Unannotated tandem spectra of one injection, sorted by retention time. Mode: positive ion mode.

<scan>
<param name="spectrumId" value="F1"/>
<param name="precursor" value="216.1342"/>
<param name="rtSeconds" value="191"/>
<MZ>116.043 120.039 130.065 131.078 144.044 150.943 158.058 159.067 160.073 162.065 170.964 172.075 184.077 216.137</MZ>
<rel_int>3 2 4 3 2 2 4 60 4 2 2 8 4 100</rel_int>
</scan>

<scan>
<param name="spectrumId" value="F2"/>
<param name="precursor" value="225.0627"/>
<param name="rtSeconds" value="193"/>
<MZ>102.033 117.974 120.046 152.051 153.048 171.056 179.061 180.060 181.077 183.063 197.073 207.052 208.060 225.064</MZ>
<rel_int>4 5 6 16 6 10 100 34 7 5 15 52 11 11</rel_int>
</scan>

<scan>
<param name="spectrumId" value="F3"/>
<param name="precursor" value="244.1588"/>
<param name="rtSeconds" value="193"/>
<MZ>129.043 133.049 146.065 158.065 159.065 160.066 172.076 173.075 175.062 183.066 184.072 186.081 200.980 212.109</MZ>
<rel_int>18 12 15 23 100 16 38 10 17 30 20 23 12 14</rel_int>
</scan>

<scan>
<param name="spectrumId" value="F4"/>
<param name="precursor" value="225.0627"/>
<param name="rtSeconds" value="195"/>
<MZ>120.046 128.049 152.046 159.068 160.074 168.075 171.052 179.059 180.063 185.087 185.967 197.067 207.056 208.059</MZ>
<rel_int>3 3 7 4 3 3 7 100 29 4 3 13 29 7</rel_int>
</scan>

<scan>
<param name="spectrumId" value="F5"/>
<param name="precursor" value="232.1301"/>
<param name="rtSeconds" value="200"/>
<MZ>130.063 144.045 147.064 158.060 159.068 160.067 162.055 172.076 173.080 175.058 186.089 187.100 230.155 232.134</MZ>
<rel_int>9 19 10 23 100 21 32 25 9 19 39 9 10 76</rel_int>
</scan>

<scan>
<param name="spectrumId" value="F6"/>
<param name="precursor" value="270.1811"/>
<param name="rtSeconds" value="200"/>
<MZ>102.091 159.067 167.077 172.082 179.058 184.072 186.042 198.090 200.105 204.092 228.984 241.150 247.066 268.178</MZ>
<rel_int>25 100 19 44 35 56 27 23 26 27 31 26 23 23</rel_int>
</scan>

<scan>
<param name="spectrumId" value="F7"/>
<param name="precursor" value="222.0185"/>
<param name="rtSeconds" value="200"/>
<MZ>128.051 130.037 152.048 153.048 170.060 171.047 176.013 178.051 179.060 180.057 190.996 197.062 198.961 207.057</MZ>
<rel_int>4 3 8 5 3 3 4 7 100 8 3 7 4 34</rel_int>
</scan>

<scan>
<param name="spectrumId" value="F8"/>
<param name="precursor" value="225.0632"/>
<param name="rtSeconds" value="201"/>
<MZ>129.045 152.046 153.041 170.061 171.057 179.060 180.062 197.069 207.055 208.059 225.067</MZ>
<rel_int>2 4 3 3 3 100 16 6 42 6 11</rel_int>
</scan>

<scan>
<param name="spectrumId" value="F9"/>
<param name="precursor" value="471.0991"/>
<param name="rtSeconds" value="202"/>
<MZ>180.066 207.054 244.137 245.120 246.165 247.047 248.051 249.053 250.131 253.045 265.059 292.102 346.105 446.839</MZ>
<rel_int>4 4 5 3 4 100 13 3 5 14 4 4 4 3</rel_int>
</scan>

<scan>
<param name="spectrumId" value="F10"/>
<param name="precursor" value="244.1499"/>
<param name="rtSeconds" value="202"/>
<MZ>146.059 158.057 159.067 160.068 172.073 175.058 176.073 179.058 183.072 188.067 198.089 200.098 212.107 216.095</MZ>
<rel_int>39 56 100 25 34 16 28 18 22 33 46 19 14 29</rel_int>
</scan>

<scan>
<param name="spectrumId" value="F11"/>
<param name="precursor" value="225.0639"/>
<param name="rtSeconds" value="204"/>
<MZ>152.049 153.046 170.059 171.054 179.061 180.063 181.068 197.070 207.056 208.057 225.065</MZ>
<rel_int>9 4 3 2 100 19 2 6 30 6 12</rel_int>
</scan>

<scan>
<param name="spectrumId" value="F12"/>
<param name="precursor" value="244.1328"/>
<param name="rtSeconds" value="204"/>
<MZ>144.084 154.060 158.062 159.068 162.057 171.062 172.075 173.082 174.112 184.072 185.082 189.071 197.078 198.096</MZ>
<rel_int>10 12 13 100 12 10 45 13 9 48 16 10 14 21</rel_int>
</scan>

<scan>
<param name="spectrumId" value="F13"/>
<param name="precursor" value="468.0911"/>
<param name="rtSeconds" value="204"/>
<MZ>179.064 207.061 216.101 225.066 244.137 245.126 246.151 247.048 248.154 253.053 262.055 263.051 273.061 305.990</MZ>
<rel_int>9 18 6 19 21 6 6 100 7 6 8 8 17 6</rel_int>
</scan>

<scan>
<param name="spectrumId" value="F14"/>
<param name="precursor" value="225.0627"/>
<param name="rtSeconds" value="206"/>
<MZ>152.054 153.052 158.964 170.056 171.056 178.030 179.061 180.067 181.075 184.072 186.092 197.065 207.055 208.060</MZ>
<rel_int>4 3 3 6 3 3 100 25 6 5 8 5 35 6</rel_int>
</scan>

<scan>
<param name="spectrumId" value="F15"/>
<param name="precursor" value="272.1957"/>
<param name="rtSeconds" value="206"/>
<MZ>120.046 132.051 159.068 160.074 172.074 173.082 180.072 184.075 185.079 194.091 198.090 206.018 270.190 272.200</MZ>
<rel_int>4 5 33 8 18 5 5 17 7 4 10 4 26 100</rel_int>
</scan>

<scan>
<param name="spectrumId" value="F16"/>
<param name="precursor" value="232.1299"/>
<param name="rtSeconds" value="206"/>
<MZ>92.059 130.066 146.062 147.066 159.071 160.071 168.928 172.074 175.062 176.066 188.071 214.764 230.154 232.132</MZ>
<rel_int>4 5 13 9 3 5 6 3 100 15 8 6 24 90</rel_int>
</scan>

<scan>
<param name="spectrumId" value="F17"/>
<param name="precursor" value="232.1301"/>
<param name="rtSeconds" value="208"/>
<MZ>128.053 129.051 144.084 146.058 147.065 159.067 160.078 172.060 175.063 176.070 188.071 190.099 202.085 230.154</MZ>
<rel_int>10 8 7 40 31 29 13 9 100 8 15 9 7 70</rel_int>
</scan>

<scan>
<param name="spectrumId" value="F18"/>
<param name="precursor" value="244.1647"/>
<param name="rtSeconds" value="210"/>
<MZ>131.064 146.055 147.065 158.052 159.067 160.070 162.057 172.077 174.053 175.065 184.069 186.063 202.094 242.151</MZ>
<rel_int>9 11 21 7 100 13 7 47 8 25 15 9 9 36</rel_int>
</scan>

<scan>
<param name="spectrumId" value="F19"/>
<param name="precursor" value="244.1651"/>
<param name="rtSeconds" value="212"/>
<MZ>119.962 146.059 159.065 160.072 168.067 172.077 175.062 176.068 184.075 185.076 186.065 188.106 242.151 244.168</MZ>
<rel_int>3 4 41 8 3 24 13 3 15 7 6 3 15 100</rel_int>
</scan>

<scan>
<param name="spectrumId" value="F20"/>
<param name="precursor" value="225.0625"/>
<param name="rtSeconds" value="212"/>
<MZ>152.047 153.049 170.056 171.055 179.061 180.064 181.069 184.065 184.964 187.951 197.070 201.966 207.055 208.072</MZ>
<rel_int>9 3 6 7 100 50 6 4 4 4 3 6 30 6</rel_int>
</scan>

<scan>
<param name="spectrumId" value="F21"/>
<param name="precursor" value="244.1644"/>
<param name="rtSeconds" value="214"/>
<MZ>158.059 159.067 160.069 172.075 173.081 174.056 175.064 184.074 185.081 186.086 187.065 216.101 242.156 244.168</MZ>
<rel_int>4 58 5 25 4 6 12 14 4 10 7 4 7 100</rel_int>
</scan>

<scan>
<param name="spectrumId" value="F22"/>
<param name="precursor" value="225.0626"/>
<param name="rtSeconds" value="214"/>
<MZ>121.033 152.049 153.049 170.086 178.040 179.059 180.067 181.070 190.037 197.069 207.057 208.068 212.059 225.066</MZ>
<rel_int>5 8 5 5 4 100 84 18 5 8 23 11 14 13</rel_int>
</scan>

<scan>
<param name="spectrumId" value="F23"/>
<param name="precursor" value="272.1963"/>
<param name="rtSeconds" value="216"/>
<MZ>158.058 159.065 160.073 168.078 172.074 173.083 175.059 184.075 185.083 186.090 190.934 198.087 202.089 270.182</MZ>
<rel_int>14 84 19 11 50 15 13 66 29 13 5 7 6 100</rel_int>
</scan>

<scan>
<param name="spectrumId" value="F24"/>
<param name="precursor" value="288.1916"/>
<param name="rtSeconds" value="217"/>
<MZ>158.055 159.065 160.072 162.054 172.074 175.062 184.074 186.089 198.091 270.186 271.182 272.165 286.176 288.192</MZ>
<rel_int>15 92 29 18 22 11 29 18 68 100 17 15 42 77</rel_int>
</scan>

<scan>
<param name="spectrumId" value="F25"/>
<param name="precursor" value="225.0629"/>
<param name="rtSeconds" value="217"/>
<MZ>120.984 152.041 153.060 162.008 179.060 180.068 181.067 184.057 206.027 207.051 208.073 210.081 212.062 214.063</MZ>
<rel_int>7 8 8 6 79 100 7 9 5 12 11 5 8 9</rel_int>
</scan>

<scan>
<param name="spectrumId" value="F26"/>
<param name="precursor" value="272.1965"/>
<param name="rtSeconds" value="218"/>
<MZ>130.065 159.069 160.071 168.078 172.072 173.085 175.064 184.074 185.082 186.091 198.096 199.096 270.185 272.200</MZ>
<rel_int>2 39 6 4 22 3 7 13 15 8 3 2 46 100</rel_int>
</scan>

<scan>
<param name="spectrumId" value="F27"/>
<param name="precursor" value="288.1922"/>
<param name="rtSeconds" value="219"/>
<MZ>146.057 159.068 160.071 172.075 173.082 175.063 184.078 185.086 186.081 198.088 270.183 271.186 286.177 288.196</MZ>
<rel_int>21 53 19 44 20 40 21 25 25 19 79 17 60 100</rel_int>
</scan>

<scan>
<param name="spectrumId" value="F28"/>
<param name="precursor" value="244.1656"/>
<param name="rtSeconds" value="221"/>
<MZ>144.053 158.062 159.067 160.074 169.085 172.076 173.083 175.058 184.077 185.084 186.092 198.091 242.152 244.169</MZ>
<rel_int>2 2 42 3 2 16 4 3 10 2 7 2 12 100</rel_int>
</scan>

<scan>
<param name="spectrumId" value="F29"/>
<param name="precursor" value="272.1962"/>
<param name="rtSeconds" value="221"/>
<MZ>158.067 158.932 159.069 160.070 168.081 172.074 173.078 174.089 175.064 184.075 185.082 186.090 188.065 270.183</MZ>
<rel_int>6 4 100 17 7 67 11 6 9 70 24 14 6 84</rel_int>
</scan>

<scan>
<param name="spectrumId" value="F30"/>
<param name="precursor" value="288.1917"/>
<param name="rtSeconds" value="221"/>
<MZ>158.062 159.065 160.074 172.075 175.063 176.062 184.073 186.084 198.090 199.087 270.185 271.185 286.178 288.195</MZ>
<rel_int>9 58 9 30 15 13 21 10 42 9 57 9 38 100</rel_int>
</scan>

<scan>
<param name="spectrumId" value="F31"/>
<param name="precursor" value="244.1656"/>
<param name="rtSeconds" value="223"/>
<MZ>146.057 159.067 160.072 167.069 172.076 173.081 174.081 175.064 184.073 185.078 186.062 188.067 242.152 244.170</MZ>
<rel_int>3 48 7 3 12 4 2 4 7 5 2 3 10 100</rel_int>
</scan>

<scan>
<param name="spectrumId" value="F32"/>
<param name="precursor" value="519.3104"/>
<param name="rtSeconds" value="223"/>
<MZ>159.071 175.063 200.105 244.176 245.166 258.148 260.165 261.166 262.165 315.213 333.114 354.672 375.101 442.806</MZ>
<rel_int>6 5 9 4 3 13 100 16 4 3 4 3 3 4</rel_int>
</scan>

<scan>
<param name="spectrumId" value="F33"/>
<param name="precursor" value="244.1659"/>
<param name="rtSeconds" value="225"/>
<MZ>121.040 145.050 146.066 159.066 160.070 168.084 172.076 173.080 175.062 184.074 185.084 186.086 242.154 244.169</MZ>
<rel_int>2 3 3 51 6 3 18 11 12 12 4 4 19 100</rel_int>
</scan>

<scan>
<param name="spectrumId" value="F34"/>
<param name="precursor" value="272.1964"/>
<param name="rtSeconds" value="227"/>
<MZ>158.066 159.067 160.070 168.086 172.075 173.083 175.064 184.074 185.084 186.089 188.068 198.091 270.185 272.200</MZ>
<rel_int>4 43 5 3 21 5 3 34 14 6 2 9 46 100</rel_int>
</scan>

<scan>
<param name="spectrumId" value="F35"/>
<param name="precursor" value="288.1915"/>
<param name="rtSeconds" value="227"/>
<MZ>158.062 159.066 160.066 162.054 172.070 175.061 183.069 184.075 185.084 198.089 199.096 270.185 286.181 288.195</MZ>
<rel_int>8 34 7 6 9 21 6 16 7 16 11 9 36 100</rel_int>
</scan>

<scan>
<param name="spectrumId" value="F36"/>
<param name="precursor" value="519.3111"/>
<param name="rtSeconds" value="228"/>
<MZ>73.027 162.051 250.192 256.165 258.149 260.163 261.170 267.750 270.113 272.213 285.915 309.075 330.096 461.742</MZ>
<rel_int>5 7 4 4 48 100 16 7 5 6 5 8 5 6</rel_int>
</scan>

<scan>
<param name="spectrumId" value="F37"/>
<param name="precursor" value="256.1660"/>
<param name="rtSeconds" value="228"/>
<MZ>146.060 156.080 158.063 159.068 172.073 174.054 175.060 183.067 184.075 186.054 187.059 188.071 198.092 212.103</MZ>
<rel_int>26 17 28 59 53 17 47 21 80 41 16 31 100 24</rel_int>
</scan>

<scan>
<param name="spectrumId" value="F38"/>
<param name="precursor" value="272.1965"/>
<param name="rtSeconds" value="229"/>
<MZ>130.059 146.065 159.068 160.073 168.082 172.076 173.080 175.062 184.075 185.082 186.088 198.091 270.183 272.201</MZ>
<rel_int>3 2 66 5 4 35 6 5 33 16 9 5 37 100</rel_int>
</scan>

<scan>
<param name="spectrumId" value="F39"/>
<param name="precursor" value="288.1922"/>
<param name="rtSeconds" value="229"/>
<MZ>146.057 158.059 159.069 162.057 172.074 175.063 176.066 184.080 185.083 189.078 198.093 199.088 270.185 286.182</MZ>
<rel_int>27 23 100 53 35 42 23 62 23 22 70 24 37 97</rel_int>
</scan>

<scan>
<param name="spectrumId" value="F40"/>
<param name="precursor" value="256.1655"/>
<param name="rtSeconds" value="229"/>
<MZ>146.059 158.057 159.063 174.053 175.061 178.079 184.074 185.079 186.058 188.072 198.094 224.073 252.949 256.168</MZ>
<rel_int>25 19 51 24 100 21 59 28 67 41 24 21 19 37</rel_int>
</scan>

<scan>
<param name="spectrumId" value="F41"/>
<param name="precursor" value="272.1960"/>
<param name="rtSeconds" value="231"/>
<MZ>146.059 158.059 159.066 160.074 172.075 173.082 175.059 184.076 185.084 186.090 187.086 198.091 199.102 270.186</MZ>
<rel_int>3 3 87 12 41 11 6 51 23 18 4 8 3 100</rel_int>
</scan>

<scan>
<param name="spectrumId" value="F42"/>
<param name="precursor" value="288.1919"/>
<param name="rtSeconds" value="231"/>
<MZ>146.057 158.064 159.066 160.070 162.055 172.073 175.061 184.074 186.082 188.075 198.092 200.074 212.100 286.181</MZ>
<rel_int>17 15 83 17 33 29 39 49 21 13 22 16 17 100</rel_int>
</scan>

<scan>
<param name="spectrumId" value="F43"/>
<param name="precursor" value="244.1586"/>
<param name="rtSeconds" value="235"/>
<MZ>130.059 159.068 160.070 172.079 173.082 175.067 184.078 185.087 186.054 187.058 200.078 210.100 239.935 242.155</MZ>
<rel_int>15 84 19 36 16 16 9 14 100 14 9 11 14 16</rel_int>
</scan>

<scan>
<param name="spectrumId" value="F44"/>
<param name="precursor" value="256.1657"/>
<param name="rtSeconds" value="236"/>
<MZ>116.046 159.067 162.051 172.078 173.077 175.059 184.074 186.065 187.113 188.079 200.106 201.095 202.084 214.129</MZ>
<rel_int>7 100 26 20 6 22 20 32 6 11 8 7 8 7</rel_int>
</scan>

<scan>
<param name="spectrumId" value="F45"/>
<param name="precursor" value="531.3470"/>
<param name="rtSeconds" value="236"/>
<MZ>155.082 159.068 188.074 245.176 260.166 261.172 270.184 271.182 272.200 273.209 274.182 285.861 385.042 524.048</MZ>
<rel_int>5 4 5 4 74 17 75 7 100 14 9 4 7 5</rel_int>
</scan>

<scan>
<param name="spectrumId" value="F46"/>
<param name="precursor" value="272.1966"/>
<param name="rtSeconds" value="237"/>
<MZ>158.055 159.067 160.070 162.055 169.079 172.076 173.084 175.064 184.073 185.083 186.087 198.093 214.125 270.186</MZ>
<rel_int>4 96 15 3 4 53 12 4 57 33 14 4 3 100</rel_int>
</scan>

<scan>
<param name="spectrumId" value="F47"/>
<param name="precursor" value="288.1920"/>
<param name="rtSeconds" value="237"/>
<MZ>158.065 159.067 160.075 162.054 172.075 175.061 176.070 183.070 184.075 186.085 188.068 198.090 286.179 288.194</MZ>
<rel_int>9 52 8 13 10 21 8 8 17 7 7 15 35 100</rel_int>
</scan>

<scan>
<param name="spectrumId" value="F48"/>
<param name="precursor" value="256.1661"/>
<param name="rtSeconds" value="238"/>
<MZ>146.055 147.068 159.067 172.075 174.059 175.062 176.066 184.078 186.057 187.061 188.071 198.090 200.072 256.169</MZ>
<rel_int>18 34 55 72 15 63 19 45 100 14 44 15 53 35</rel_int>
</scan>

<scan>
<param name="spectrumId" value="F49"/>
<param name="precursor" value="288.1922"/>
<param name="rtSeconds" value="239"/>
<MZ>146.061 158.058 159.068 160.071 162.053 172.073 175.062 183.065 184.073 186.084 198.090 240.135 286.179 288.196</MZ>
<rel_int>5 12 31 7 7 16 14 6 14 11 19 7 33 100</rel_int>
</scan>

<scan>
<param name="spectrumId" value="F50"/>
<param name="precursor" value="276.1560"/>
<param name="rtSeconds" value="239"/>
<MZ>130.066 146.054 158.062 159.065 160.067 162.053 175.062 176.061 186.095 188.074 189.081 202.085 273.203 274.183</MZ>
<rel_int>8 12 5 26 8 6 84 9 11 7 9 16 9 100</rel_int>
</scan>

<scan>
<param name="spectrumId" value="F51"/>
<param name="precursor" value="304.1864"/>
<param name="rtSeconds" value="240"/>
<MZ>146.058 158.061 159.068 160.075 175.060 176.070 186.054 188.068 201.077 214.084 256.176 286.180 287.180 302.175</MZ>
<rel_int>14 24 47 20 48 33 48 17 15 25 20 100 16 22</rel_int>
</scan>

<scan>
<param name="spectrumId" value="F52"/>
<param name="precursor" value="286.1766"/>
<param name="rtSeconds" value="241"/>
<MZ>158.060 159.068 162.052 172.074 173.081 175.061 183.070 184.075 185.078 188.073 198.093 199.097 212.108 286.181</MZ>
<rel_int>15 90 20 35 8 23 18 53 15 15 55 10 12 100</rel_int>
</scan>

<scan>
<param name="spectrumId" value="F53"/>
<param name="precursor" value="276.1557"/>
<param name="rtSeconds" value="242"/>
<MZ>146.054 147.070 158.065 159.067 160.073 162.051 174.053 175.061 176.063 188.072 189.080 202.086 273.199 274.183</MZ>
<rel_int>9 12 7 34 7 7 8 92 11 29 9 26 14 100</rel_int>
</scan>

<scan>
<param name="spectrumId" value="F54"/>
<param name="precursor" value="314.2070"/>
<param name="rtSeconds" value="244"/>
<MZ>116.067 159.065 160.070 162.056 172.077 173.075 184.077 185.090 196.070 210.090 252.010 296.203 297.216 314.208</MZ>
<rel_int>9 29 15 9 16 13 23 11 12 11 10 100 19 45</rel_int>
</scan>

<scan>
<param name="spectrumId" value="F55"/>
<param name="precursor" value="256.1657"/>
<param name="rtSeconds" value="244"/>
<MZ>146.061 147.066 159.066 172.076 175.063 184.077 185.082 186.056 187.063 188.068 198.086 199.093 200.066 256.169</MZ>
<rel_int>12 10 58 12 47 26 9 100 12 16 9 10 15 43</rel_int>
</scan>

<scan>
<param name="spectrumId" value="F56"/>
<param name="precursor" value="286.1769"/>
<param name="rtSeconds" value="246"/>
<MZ>146.059 158.058 159.067 162.054 172.075 175.065 183.066 184.074 185.082 186.086 188.069 198.091 199.094 286.180</MZ>
<rel_int>12 24 64 18 22 18 15 48 12 20 11 64 10 100</rel_int>
</scan>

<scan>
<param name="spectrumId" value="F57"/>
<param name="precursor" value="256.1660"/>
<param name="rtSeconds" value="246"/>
<MZ>145.049 146.058 147.068 159.066 168.075 172.074 175.061 176.075 184.076 185.081 186.055 188.077 200.068 201.074</MZ>
<rel_int>16 29 21 81 15 74 47 18 60 19 100 20 25 16</rel_int>
</scan>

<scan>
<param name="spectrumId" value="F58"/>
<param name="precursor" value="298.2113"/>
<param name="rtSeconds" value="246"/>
<MZ>97.098 98.966 158.113 159.067 160.072 169.027 172.075 173.077 177.042 183.072 184.065 198.090 226.127 296.196</MZ>
<rel_int>13 13 16 100 14 12 48 27 12 12 14 33 14 27</rel_int>
</scan>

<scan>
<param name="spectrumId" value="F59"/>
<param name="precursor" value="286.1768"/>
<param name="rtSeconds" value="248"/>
<MZ>146.058 158.058 159.067 160.076 162.058 172.076 174.054 175.062 184.077 185.081 186.064 198.090 199.098 286.180</MZ>
<rel_int>14 26 68 13 13 21 11 32 48 17 18 48 19 100</rel_int>
</scan>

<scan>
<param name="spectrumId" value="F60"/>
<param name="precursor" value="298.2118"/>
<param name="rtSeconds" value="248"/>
<MZ>145.048 146.088 158.057 159.068 160.048 161.080 172.076 173.098 174.059 183.072 184.070 185.079 196.068 296.190</MZ>
<rel_int>13 11 12 100 14 12 63 12 13 12 15 21 17 17</rel_int>
</scan>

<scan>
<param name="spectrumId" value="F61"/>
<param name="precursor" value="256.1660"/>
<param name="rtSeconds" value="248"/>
<MZ>146.060 147.068 159.067 172.077 174.050 175.063 184.076 185.083 186.057 188.066 189.071 198.090 200.071 256.169</MZ>
<rel_int>22 18 35 29 8 85 65 29 44 26 9 18 10 100</rel_int>
</scan>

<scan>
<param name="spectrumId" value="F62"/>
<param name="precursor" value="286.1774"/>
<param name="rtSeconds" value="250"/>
<MZ>158.060 159.067 160.073 162.053 172.075 175.061 183.068 184.075 185.081 198.092 200.073 212.107 284.203 286.180</MZ>
<rel_int>19 62 10 10 23 26 10 54 12 46 10 11 13 100</rel_int>
</scan>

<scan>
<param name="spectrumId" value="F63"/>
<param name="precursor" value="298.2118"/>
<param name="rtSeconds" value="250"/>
<MZ>130.030 144.061 157.089 158.060 159.066 160.067 161.044 172.072 185.088 199.103 210.093 247.086 296.200 298.214</MZ>
<rel_int>7 8 8 11 69 26 9 55 7 9 8 9 20 100</rel_int>
</scan>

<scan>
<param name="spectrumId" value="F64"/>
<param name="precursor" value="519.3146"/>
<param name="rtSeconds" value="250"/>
<MZ>258.184 259.192 260.165 261.169 262.158</MZ>
<rel_int>18 5 100 16 3</rel_int>
</scan>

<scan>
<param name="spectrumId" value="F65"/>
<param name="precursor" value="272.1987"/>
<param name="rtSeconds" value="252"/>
<MZ>159.068 160.071 168.081 172.076 173.080 175.063 184.076 185.082 186.089 198.091 199.097 200.102 270.187 272.202</MZ>
<rel_int>39 4 3 19 5 2 30 12 6 2 1 1 40 100</rel_int>
</scan>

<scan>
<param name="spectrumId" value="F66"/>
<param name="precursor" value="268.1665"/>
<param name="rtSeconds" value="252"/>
<MZ>158.058 159.067 168.079 172.075 173.081 184.075 185.083 186.091 198.090 199.098</MZ>
<rel_int>3 26 8 18 4 100 39 10 10 2</rel_int>
</scan>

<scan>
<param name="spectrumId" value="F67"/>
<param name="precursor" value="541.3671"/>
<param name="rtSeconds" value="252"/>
<MZ>175.063 185.104 219.063 270.185 271.192 272.201 273.202 274.179 277.984 286.171 346.805</MZ>
<rel_int>2 2 3 100 16 66 3 4 3 3 2</rel_int>
</scan>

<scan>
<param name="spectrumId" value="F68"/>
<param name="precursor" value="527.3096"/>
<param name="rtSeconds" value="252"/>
<MZ>159.068 185.078 186.042 190.028 211.129 223.072 262.168 268.171 270.189 271.184 272.205 274.171 334.931 381.257</MZ>
<rel_int>5 6 7 5 13 5 7 6 100 14 35 7 7 6</rel_int>
</scan>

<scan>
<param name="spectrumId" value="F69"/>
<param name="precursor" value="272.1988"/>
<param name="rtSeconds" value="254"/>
<MZ>158.059 159.068 160.071 168.081 172.076 173.080 175.061 184.076 185.082 186.089 198.090 199.098 270.186 272.202</MZ>
<rel_int>1 39 5 3 21 4 1 25 12 5 3 1 37 100</rel_int>
</scan>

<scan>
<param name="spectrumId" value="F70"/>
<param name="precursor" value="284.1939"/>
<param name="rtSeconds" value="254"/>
<MZ>158.061 159.067 160.072 162.056 172.075 174.055 175.063 183.068 184.074 185.081 186.059 198.092 199.094 212.109</MZ>
<rel_int>35 75 28 23 26 21 34 39 91 15 27 100 17 16</rel_int>
</scan>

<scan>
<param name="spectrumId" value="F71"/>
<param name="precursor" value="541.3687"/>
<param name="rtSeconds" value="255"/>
<MZ>185.082 270.185 271.191 272.200 273.204 274.204 286.173 487.583</MZ>
<rel_int>2 100 15 62 10 3 2 2</rel_int>
</scan>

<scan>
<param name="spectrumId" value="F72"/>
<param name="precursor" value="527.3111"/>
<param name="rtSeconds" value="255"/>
<MZ>133.093 169.044 229.148 261.168 270.185 271.175 272.202 273.198 281.053 381.257 462.262 522.604 524.324 527.312</MZ>
<rel_int>7 5 4 5 100 5 29 5 6 13 8 7 5 15</rel_int>
</scan>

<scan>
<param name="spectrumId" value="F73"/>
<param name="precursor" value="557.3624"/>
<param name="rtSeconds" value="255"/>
<MZ>173.078 200.095 268.183 270.184 271.188 272.201 286.179 287.181 288.195 289.196 298.212 301.203 323.241 459.758</MZ>
<rel_int>5 5 5 100 13 74 38 10 40 8 9 5 5 6</rel_int>
</scan>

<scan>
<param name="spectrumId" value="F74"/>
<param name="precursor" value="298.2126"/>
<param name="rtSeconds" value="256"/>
<MZ>130.059 158.057 159.065 160.069 162.057 172.076 173.087 183.072 186.094 198.092 212.106 259.020 296.199 298.216</MZ>
<rel_int>5 9 43 5 3 43 12 4 8 10 5 3 9 100</rel_int>
</scan>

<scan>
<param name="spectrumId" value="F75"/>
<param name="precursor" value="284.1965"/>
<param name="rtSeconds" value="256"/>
<MZ>158.058 159.066 162.054 172.076 174.051 175.060 183.069 184.075 186.055 188.070 198.090 212.104 240.140 284.198</MZ>
<rel_int>43 60 29 36 13 18 24 100 27 19 76 14 13 22</rel_int>
</scan>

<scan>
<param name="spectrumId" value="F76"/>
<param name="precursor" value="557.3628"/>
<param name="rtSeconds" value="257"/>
<MZ>200.105 217.002 270.184 271.191 272.202 273.202 285.193 286.179 287.181 288.196 289.201 298.221 300.197 495.909</MZ>
<rel_int>4 5 100 37 70 8 6 55 18 30 5 8 6 5</rel_int>
</scan>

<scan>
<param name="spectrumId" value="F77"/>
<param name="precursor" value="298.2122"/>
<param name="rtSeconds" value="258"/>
<MZ>159.067 160.076 162.057 172.075 173.083 183.063 184.074 186.086 198.090 200.099 210.089 212.111 235.082 296.204</MZ>
<rel_int>99 8 10 100 14 6 10 7 14 8 8 17 8 25</rel_int>
</scan>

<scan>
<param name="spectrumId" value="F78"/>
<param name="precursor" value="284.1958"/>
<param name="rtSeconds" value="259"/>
<MZ>146.058 158.058 159.067 172.076 175.062 183.069 184.074 185.082 186.058 198.092 212.109 226.121 240.140 284.199</MZ>
<rel_int>19 20 53 40 21 21 87 20 34 100 31 20 20 32</rel_int>
</scan>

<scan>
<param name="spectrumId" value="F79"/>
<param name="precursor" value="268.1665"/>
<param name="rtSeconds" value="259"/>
<MZ>159.068 160.074 168.081 172.074 173.082 184.076 185.083 186.089 198.091 199.098</MZ>
<rel_int>32 4 10 26 5 100 45 12 9 4</rel_int>
</scan>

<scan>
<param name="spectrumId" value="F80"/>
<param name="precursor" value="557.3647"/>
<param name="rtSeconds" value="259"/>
<MZ>172.082 188.065 240.804 269.171 270.185 271.186 272.201 273.203 284.205 286.177 287.180 288.195 289.197 396.191</MZ>
<rel_int>5 4 4 5 100 9 89 10 6 64 6 50 6 4</rel_int>
</scan>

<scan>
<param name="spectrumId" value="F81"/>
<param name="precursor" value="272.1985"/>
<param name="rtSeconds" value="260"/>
<MZ>145.050 158.059 159.068 160.072 168.080 172.076 173.081 175.061 184.076 185.081 186.089 198.091 270.185 272.202</MZ>
<rel_int>1 2 44 5 2 18 5 1 23 11 5 3 48 100</rel_int>
</scan>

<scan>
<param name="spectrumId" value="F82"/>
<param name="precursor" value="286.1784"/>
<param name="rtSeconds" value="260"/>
<MZ>158.059 159.067 162.054 172.075 174.055 175.062 183.067 184.075 185.082 186.080 198.091 199.096 212.107 286.181</MZ>
<rel_int>15 53 14 17 8 9 14 53 12 7 60 13 9 100</rel_int>
</scan>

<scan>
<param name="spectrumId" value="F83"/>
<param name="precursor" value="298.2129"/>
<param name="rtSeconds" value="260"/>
<MZ>159.067 160.070 172.074 173.081 174.084 183.067 184.078 185.079 186.087 199.094 210.090 224.111 296.203 298.217</MZ>
<rel_int>30 5 55 13 4 2 8 6 8 3 5 3 8 100</rel_int>
</scan>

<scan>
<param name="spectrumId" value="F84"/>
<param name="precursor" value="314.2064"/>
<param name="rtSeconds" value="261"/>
<MZ>146.057 158.062 159.069 162.050 172.078 175.063 184.074 185.079 196.076 199.091 203.091 216.096 244.132 296.205</MZ>
<rel_int>27 31 100 20 32 34 49 42 29 27 25 24 16 44</rel_int>
</scan>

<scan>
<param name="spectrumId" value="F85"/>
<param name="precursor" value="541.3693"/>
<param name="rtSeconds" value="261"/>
<MZ>159.067 270.184 271.189 272.201 273.201 274.209 286.178</MZ>
<rel_int>4 100 15 55 9 2 5</rel_int>
</scan>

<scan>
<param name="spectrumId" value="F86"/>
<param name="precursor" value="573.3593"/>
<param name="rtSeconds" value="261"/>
<MZ>172.074 185.076 213.113 286.180 287.185 288.194 289.203</MZ>
<rel_int>2 3 2 100 25 27 5</rel_int>
</scan>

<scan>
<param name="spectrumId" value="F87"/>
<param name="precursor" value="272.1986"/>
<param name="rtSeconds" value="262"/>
<MZ>158.059 159.068 160.072 168.081 172.076 173.080 175.062 184.076 185.082 186.089 198.090 270.186 272.202</MZ>
<rel_int>2 44 5 3 20 4 2 28 12 5 2 38 100</rel_int>
</scan>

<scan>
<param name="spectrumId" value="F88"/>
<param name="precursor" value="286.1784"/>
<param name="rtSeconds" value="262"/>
<MZ>158.058 159.068 160.073 162.055 172.075 175.061 183.068 184.075 185.081 186.085 198.091 199.098 284.201 286.182</MZ>
<rel_int>23 100 10 25 36 32 10 32 11 25 42 10 19 77</rel_int>
</scan>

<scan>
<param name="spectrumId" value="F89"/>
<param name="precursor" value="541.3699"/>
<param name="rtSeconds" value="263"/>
<MZ>161.100 185.083 270.186 271.187 272.202 273.200 305.009 371.775 424.975</MZ>
<rel_int>2 6 100 16 98 17 2 2 2</rel_int>
</scan>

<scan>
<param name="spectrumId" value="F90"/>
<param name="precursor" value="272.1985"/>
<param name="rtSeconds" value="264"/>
<MZ>158.061 159.068 160.073 168.080 172.076 173.081 175.062 184.075 185.082 186.088 198.091 199.096 270.186 272.202</MZ>
<rel_int>1 41 4 3 19 4 5 32 13 5 3 1 42 100</rel_int>
</scan>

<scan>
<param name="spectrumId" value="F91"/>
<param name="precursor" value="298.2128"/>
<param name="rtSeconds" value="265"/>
<MZ>158.057 159.067 160.071 172.075 173.080 183.064 184.075 185.080 186.090 198.090 199.100 210.090 296.199 298.217</MZ>
<rel_int>3 38 6 49 14 4 8 3 3 3 2 3 12 100</rel_int>
</scan>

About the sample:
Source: Pseudomonas aeruginosa
Mass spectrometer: microTOF LC
Preparation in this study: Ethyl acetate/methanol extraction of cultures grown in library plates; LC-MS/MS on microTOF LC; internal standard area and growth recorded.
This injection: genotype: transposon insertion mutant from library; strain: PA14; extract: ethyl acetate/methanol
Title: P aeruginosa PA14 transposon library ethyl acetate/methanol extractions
